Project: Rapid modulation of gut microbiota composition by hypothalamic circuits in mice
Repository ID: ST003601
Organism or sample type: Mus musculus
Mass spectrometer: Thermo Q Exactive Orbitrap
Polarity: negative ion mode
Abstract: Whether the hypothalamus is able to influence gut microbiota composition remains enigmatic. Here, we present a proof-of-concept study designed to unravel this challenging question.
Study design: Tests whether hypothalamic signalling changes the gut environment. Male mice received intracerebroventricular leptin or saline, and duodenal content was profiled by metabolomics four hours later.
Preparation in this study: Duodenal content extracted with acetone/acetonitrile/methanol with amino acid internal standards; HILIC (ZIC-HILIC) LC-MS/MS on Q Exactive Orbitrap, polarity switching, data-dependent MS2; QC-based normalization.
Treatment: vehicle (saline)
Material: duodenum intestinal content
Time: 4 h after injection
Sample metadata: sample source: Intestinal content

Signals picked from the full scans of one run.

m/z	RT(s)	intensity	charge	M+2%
86.0001	737	3.1e5	-	-
216.0995	737	2.7e5	-	-
214.0492	737	2.2e5	-	-
142.9830	737	1.1e5	-	-
229.0118	737	7.5e4	-	-
96.0100	737	6.4e4	-	-
115.0414	737	5.7e4	-	-
255.2329	737	4.6e4	-	-
73.9708	737	3.1e4	-	-
82.9465	737	3.0e4	-	-
317.1468	740	4.8e5	-	-
140.9874	740	4.4e5	-	-
202.0842	740	4.1e5	-	-
128.9609	740	3.9e5	-	-
347.0401	740	2.0e5	-	-
247.0937	740	1.4e5	-	-
146.0835	740	6.2e4	-	-
72.0092	740	4.8e4	-	-
208.9352	740	4.7e4	-	-
177.0416	740	3.2e4	-	-
154.0157	740	2.4e4	-	-
435.1192	744	6.9e5	1	-
91.0282	744	3.2e5	-	-
235.9540	744	1.8e5	-	-
188.9826	744	9.6e4	-	-
229.0048	744	7.9e4	-	-
185.0576	744	6.1e4	-	-
418.1947	744	4.9e4	-	-
139.0050	744	4.0e4	-	-
143.0362	744	3.8e4	-	-
118.9053	744	3.7e4	-	-
203.0681	747	2.6e5	-	-
421.1692	747	6.4e4	-	-
107.9952	747	4.0e4	-	-
144.9930	747	3.4e4	-	-
159.9732	747	3.0e4	-	-
69.0095	747	3.0e4	-	-
243.0599	750	8.6e4	-	-
228.0996	750	5.3e4	-	-
88.0046	750	5.1e4	-	-
300.0491	753	5.4e5	1	-
91.0273	753	4.2e5	-	-
235.9265	753	5.7e4	-	-
226.9968	753	5.7e4	-	-
78.9591	753	4.6e4	-	-
239.0776	753	4.0e4	-	-
328.2369	753	3.2e4	-	-
448.2054	753	2.8e4	-	-
82.9467	753	2.6e4	-	-
242.0762	756	6.5e5	-	-
130.0634	756	1.9e5	-	-
346.0910	760	1.4e5	-	-
135.9722	760	8.5e4	-	-
303.1311	760	6.8e4	-	-
165.0316	760	3.5e4	-	-
282.0359	763	6.7e5	-	-
246.1095	763	2.6e5	-	-
78.9583	763	2.4e5	-	-
117.0571	763	5.9e4	-	-
152.9970	763	5.5e4	-	-
118.0061	763	5.4e4	-	-
154.0157	763	5.0e4	-	-
402.2946	763	3.4e4	-	-
487.2150	766	3.3e5	-	-
451.2679	766	1.1e5	-	-
295.2279	766	5.7e4	-	-
280.2363	766	5.4e4	-	-
134.0009	766	4.4e4	-	-
162.9836	766	2.5e4	-	-
232.0941	769	2.2e5	-	-
333.0593	769	1.6e5	-	-
135.0197	769	1.5e5	-	-
168.9822	769	5.3e4	-	-
390.8703	769	3.6e4	-	-
164.0295	769	3.3e4	-	-
205.0361	769	2.6e4	-	-
292.9233	773	7.7e5	-	-
176.9369	773	5.4e5	-	-
174.9478	773	3.0e5	-	-
78.9594	773	2.4e5	-	-
232.9316	773	1.9e5	-	-
230.9915	773	1.6e5	-	-
412.8828	773	1.6e5	-	-
229.9375	773	1.5e5	-	-
375.2756	773	1.5e5	-	-
254.9133	773	1.3e5	-	-
336.8876	773	1.3e5	-	-
132.9476	773	9.1e4	-	-
88.9886	773	9.0e4	-	-
325.2387	773	8.1e4	-	-
196.8952	773	7.8e4	-	-
124.9853	773	6.5e4	-	-
98.9748	773	6.1e4	-	-
267.9526	773	5.4e4	-	-
92.0351	773	5.2e4	-	-
186.9347	773	4.8e4	-	-
230.0071	773	4.3e4	-	-
182.9236	773	2.5e4	-	-
164.9581	776	7.1e5	-	-
216.9289	776	4.9e5	-	-
175.0733	776	3.3e5	-	-
314.9052	776	3.1e5	-	-
187.9426	776	1.9e5	-	-
66.0098	776	1.2e5	-	-
136.8643	776	1.1e5	-	-
284.9156	776	9.7e4	-	-
208.9628	776	6.7e4	-	-
232.9029	776	5.2e4	-	-
252.9242	776	4.8e4	-	-
260.0887	776	4.5e4	-	-
161.0105	776	4.2e4	-	-
187.0024	776	3.4e4	-	-
172.0626	776	2.8e4	-	-
205.0836	779	8.6e5	1	-
216.0995	779	6.1e5	-	-
134.8664	779	2.0e5	-	-
198.9187	779	7.5e4	-	-
191.0206	779	6.6e4	-	-
116.9300	779	6.6e4	-	-
190.0190	779	5.3e4	-	-
297.2436	779	3.9e4	-	-
178.0521	779	3.8e4	-	-
138.0321	779	3.4e4	-	-
131.0475	782	7.3e5	-	-
115.0050	782	4.4e5	-	-
175.0258	782	3.5e5	-	-
192.0345	782	2.8e5	-	-
279.2329	782	2.5e5	-	-
255.0293	782	2.1e5	-	-
181.9482	782	2.0e5	-	-
232.9445	782	1.6e5	-	-
169.0517	782	1.3e5	-	-
182.9979	782	1.2e5	-	-
286.1059	782	1.1e5	-	-
281.2486	782	9.0e4	-	-
249.9423	782	6.2e4	-	-
333.1419	782	5.3e4	-	-
233.9359	782	4.2e4	-	-
229.0116	782	4.0e4	-	-
178.9781	782	2.9e4	-	-
249.9223	782	2.7e4	-	-
90.9805	785	3.8e5	-	-
276.1199	785	1.4e5	-	-
233.0783	785	1.3e5	-	-
437.2515	785	7.6e4	-	-
62.9854	785	3.8e4	-	-
91.0277	789	3.9e5	-	-
254.0154	789	1.8e5	-	-
226.9968	789	1.1e5	-	-
514.2839	789	6.9e4	-	-
130.9587	789	5.2e4	-	-
428.2883	789	5.1e4	-	-
236.0053	789	4.9e4	-	-
217.9923	789	4.8e4	-	-
238.0205	789	4.6e4	-	-
376.2789	789	3.2e4	-	-
246.1096	792	6.5e5	-	-
248.9221	792	2.3e5	-	-
333.0593	792	1.6e5	-	-
235.9540	792	1.6e5	-	-
202.0843	792	1.5e5	-	-
157.9773	792	9.3e4	-	-
154.9294	792	8.7e4	-	-
228.9827	792	8.0e4	-	-
315.0505	792	7.4e4	-	-
63.9926	792	5.6e4	-	-
246.9880	792	4.8e4	-	-
156.9263	792	2.9e4	-	-
68.9958	795	3.7e5	-	-
129.9770	795	1.8e5	-	-
180.9740	795	1.1e5	-	-
233.9304	795	7.1e4	-	-
229.1560	795	6.1e4	-	-
160.0626	795	5.3e4	-	-
159.9730	795	4.3e4	-	-
215.1404	795	4.2e4	-	-
174.9569	795	4.2e4	-	-
135.0464	795	3.6e4	-	-
327.2544	795	2.8e4	-	-
267.1461	798	6.6e5	-	-
371.2668	798	8.8e4	-	-
306.1307	798	7.8e4	-	-
182.9981	801	1.2e5	-	-
354.0728	805	2.5e5	-	-
169.0630	805	3.4e4	-	-
292.0722	808	3.8e5	-	-
75.5269	808	3.1e5	-	-
370.0888	808	2.9e5	1	-
319.0912	808	2.7e5	-	-
294.0695	808	1.2e5	-	-
168.0442	808	6.2e4	-	-
176.0396	808	4.5e4	-	-
201.1252	811	1.6e5	-	-
185.0940	811	8.5e4	-	-
156.0676	811	6.2e4	-	-
227.1407	811	5.9e4	-	-
135.0519	811	4.3e4	-	-
170.0470	811	2.6e4	-	-
386.0335	814	2.6e5	-	-
317.0102	814	9.5e4	-	-
199.1096	814	3.4e4	-	-
161.0579	817	4.8e5	-	-
146.0293	817	2.9e5	-	-
288.0836	817	2.3e5	-	-
262.1042	817	1.7e5	-	-
303.1312	817	7.1e4	-	-
138.9861	817	6.9e4	-	-
133.0104	817	6.7e4	-	-
114.9911	817	3.5e4	-	-
273.1203	820	2.7e5	-	-
628.0577	820	1.7e5	-	-
232.9317	820	1.4e5	-	-
187.9426	820	1.4e5	-	-
267.1461	820	6.3e4	-	-
127.0527	820	4.4e4	-	-
428.2885	820	3.8e4	-	-
96.9705	824	7.8e5	-	-
540.0529	824	3.7e5	-	-
126.0210	824	5.4e4	-	-
190.0552	824	4.9e4	-	-
259.1047	827	4.9e5	-	-
218.0788	827	3.0e5	-	-
322.0449	827	2.4e5	-	-
90.9799	827	1.4e5	-	-
322.1007	827	1.4e5	-	-
255.0294	827	1.4e5	-	-
435.2364	827	7.5e4	-	-
190.0191	827	5.5e4	-	-
315.0505	827	4.8e4	-	-
333.1418	827	4.3e4	-	-
238.0207	827	4.1e4	-	-
124.0085	827	3.2e4	-	-
267.9527	827	3.2e4	-	-
399.2755	830	5.4e5	1	-
140.9874	830	3.8e5	-	-
248.9221	830	2.2e5	-	-
140.0132	830	2.0e5	-	-
401.2915	830	1.2e5	-	-
327.2332	830	1.1e5	-	-
292.1150	830	1.0e5	-	-
135.9722	830	7.1e4	-	-
96.0100	830	6.5e4	-	-
78.9590	830	5.8e4	-	-
144.0466	830	5.6e4	-	-
226.9968	830	4.7e4	-	-
146.9245	830	2.9e4	-	-
82.9465	830	2.8e4	-	-
214.0491	830	2.4e4	-	-
130.9587	833	6.3e4	-	-
194.9473	833	5.4e4	-	-
304.2363	833	5.0e4	-	-
183.0051	833	3.8e4	-	-
118.9054	833	3.6e4	-	-
205.0359	833	3.4e4	-	-
245.9472	833	3.3e4	-	-
143.0725	833	3.0e4	-	-
175.0734	833	2.6e4	-	-
232.0941	837	7.3e5	-	-
90.9811	837	4.2e5	-	-
129.0400	837	3.8e5	-	-
149.0481	837	1.4e5	-	-
229.9375	837	9.5e4	-	-
187.0986	837	9.1e4	-	-
228.9827	837	8.8e4	-	-
91.0170	837	8.7e4	-	-
229.0064	837	8.1e4	-	-
140.0366	837	6.6e4	-	-
235.9265	837	5.7e4	-	-
258.9156	837	5.4e4	-	-
222.0271	837	4.8e4	-	-
121.0056	837	3.6e4	-	-
144.0136	837	3.4e4	-	-
243.0095	837	3.1e4	-	-
301.1306	840	3.1e5	-	-
164.9581	840	2.3e5	-	-
66.0098	840	1.0e5	-	-
184.9937	840	8.4e4	-	-
102.9578	840	7.8e4	-	-
116.9299	840	6.3e4	-	-
194.9250	840	3.7e4	-	-
84.9437	840	3.5e4	-	-
115.0162	840	3.2e4	-	-
86.0001	843	2.9e5	-	-
132.8692	843	2.7e5	-	-
155.0474	843	2.5e5	-	-
175.0258	843	2.4e5	-	-
423.2362	843	2.4e5	-	-
235.9540	843	2.0e5	-	-
254.0154	843	1.3e5	-	-
180.9740	843	1.3e5	-	-
157.0129	843	1.3e5	-	-
169.0516	843	1.2e5	-	-
172.9588	843	1.1e5	-	-
486.2314	843	1.1e5	-	-
187.8618	843	9.9e4	-	-
189.9325	843	9.7e4	-	-
181.9483	843	7.8e4	-	-
252.0550	843	7.6e4	-	-
217.9923	843	7.3e4	-	-
338.1837	843	6.8e4	-	-
558.0648	843	5.6e4	-	-
159.0675	843	5.3e4	-	-
154.9295	843	4.8e4	-	-
402.2949	843	4.2e4	-	-
327.2540	843	3.2e4	-	-
216.9290	843	2.8e4	-	-
90.9684	843	2.7e4	-	-
397.2601	843	2.5e4	-	-
68.9958	846	3.7e5	-	-
134.8663	846	1.5e5	-	-
357.2508	846	1.2e5	-	-
182.9809	846	1.1e5	-	-
136.8643	846	1.1e5	-	-
159.9731	846	7.8e4	-	-
208.9352	846	6.8e4	-	-
63.9926	846	6.4e4	-	-
249.9424	846	4.9e4	-	-
92.0351	846	4.8e4	-	-
84.0097	846	3.5e4	-	-
118.0062	846	3.5e4	-	-
116.9085	846	3.5e4	-	-
148.9713	846	3.3e4	-	-
139.0050	846	3.2e4	-	-
171.1038	846	2.8e4	-	-
228.0110	846	2.8e4	-	-
213.1250	849	5.4e4	-	-
88.0046	849	3.9e4	-	-
243.1712	849	3.7e4	-	-
90.9969	853	1.2e5	-	-
153.0317	853	5.0e4	-	-
73.9708	853	3.7e4	-	-
174.9478	853	3.7e4	-	-
62.9854	853	3.3e4	-	-
177.0415	853	3.1e4	-	-
84.9913	853	3.1e4	-	-
129.9770	856	3.7e5	-	-
68.9958	856	3.3e5	-	-
565.0481	856	1.4e5	-	-
182.9980	856	1.2e5	-	-
159.9664	856	1.1e5	-	-
157.9774	856	9.0e4	-	-
203.9374	856	8.0e4	-	-
174.0030	856	7.6e4	-	-
124.0416	856	6.0e4	-	-
232.9447	856	5.6e4	-	-
368.1945	856	5.5e4	-	-
197.9639	856	5.1e4	-	-
236.0053	856	4.8e4	-	-
82.9466	856	3.5e4	-	-
112.9386	859	2.4e5	-	-
119.9482	859	1.2e5	-	-
189.8589	859	1.1e5	-	-
182.9962	859	1.0e5	-	-
162.8403	859	8.6e4	-	-
160.8432	859	8.0e4	-	-
248.9605	859	6.6e4	-	-
142.9829	859	6.5e4	-	-
121.9453	859	5.4e4	-	-
214.8805	859	5.1e4	-	-
180.9006	859	4.4e4	-	-
164.9486	859	4.0e4	-	-
162.9411	859	3.6e4	-	-
531.3138	862	7.6e4	-	-
173.0830	862	3.6e4	-	-
267.1459	865	4.8e5	-	-
246.9879	865	6.3e4	-	-
277.1226	865	3.9e4	-	-
72.0092	865	3.0e4	-	-
158.0582	868	6.8e5	-	-
130.0634	868	1.5e5	-	-
131.0726	868	8.1e4	-	-
88.9886	868	5.9e4	-	-
202.0727	868	3.7e4	-	-
274.0694	872	3.8e5	-	-
218.0360	872	2.3e5	-	-
280.0355	872	1.4e5	-	-
777.2659	872	1.0e5	-	-
220.0329	872	7.9e4	-	-
507.1180	872	5.9e4	-	-
272.0901	872	5.9e4	-	-
271.2275	872	4.5e4	-	-
214.0491	872	4.0e4	-	-
401.1020	872	3.9e4	-	-
177.0413	872	3.2e4	-	-
174.0998	872	2.7e4	-	-
594.1963	875	3.7e5	1	-
122.9866	875	3.6e5	-	-
229.0618	875	1.3e5	-	-
78.9586	875	1.2e5	-	-
78.9593	875	1.1e5	-	-
670.8156	875	6.8e4	-	-
129.0327	875	3.0e4	-	-
141.0319	878	5.2e4	-	-
114.0208	878	4.7e4	-	-
450.2860	881	3.8e4	-	-
162.0572	881	3.6e4	-	-
273.0201	884	5.8e5	1	-
245.0544	884	3.2e5	-	-
296.0516	884	2.7e5	-	-
180.0676	884	1.4e5	-	-
